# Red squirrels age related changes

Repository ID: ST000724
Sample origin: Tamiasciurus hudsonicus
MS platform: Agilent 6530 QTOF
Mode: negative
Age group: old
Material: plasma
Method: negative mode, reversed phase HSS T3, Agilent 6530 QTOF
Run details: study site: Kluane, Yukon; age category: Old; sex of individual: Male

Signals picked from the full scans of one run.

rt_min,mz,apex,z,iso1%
0.58,288.858,2.6e4,-,-
0.58,228.902,1.9e4,-,-
0.58,220.871,1.5e4,-,-
0.59,92.928,4.8e4,-,-
0.59,94.925,3.2e4,-,-
0.59,278.830,2.9e4,-,-
0.59,276.833,2.2e4,-,-
0.59,218.874,1.6e4,-,-
0.59,280.827,1.4e4,-,-
0.60,268.801,2.8e4,-,-
0.60,266.804,1.7e4,-,-
0.60,152.883,1.4e4,-,-
0.60,150.887,1.4e4,-,-
0.62,145.022,8.1e4,-,-
0.62,118.013,5.2e4,-,-
0.62,325.086,5.1e4,-,-
0.63,268.759,3.1e4,-,-
0.63,61.957,2.8e4,-,-
0.63,195.009,2.7e4,-,-
0.63,242.010,2.4e4,-,-
0.63,266.762,2.0e4,-,-
0.63,270.756,2.0e4,-,-
0.63,150.846,1.9e4,-,-
0.63,152.843,1.8e4,-,-
0.63,210.800,1.5e4,-,-
0.63,326.718,1.2e4,-,-
0.64,214.991,3.1e6,1,7
0.64,174.047,2.7e4,-,-
0.64,162.984,1.4e4,-,-
0.65,134.990,3.5e5,1,5
0.65,156.995,6.8e4,-,-
0.67,955.972,1.3e4,1,23
0.69,133.015,1.9e5,1,5
0.69,435.045,1.3e5,1,13
0.69,254.982,4.5e4,1,8
0.69,533.170,2.2e4,1,26
0.69,701.190,1.9e4,1,28
0.69,777.158,1.7e4,1,32
0.69,486.146,1.6e4,-,-
0.69,439.043,1.5e4,-,-
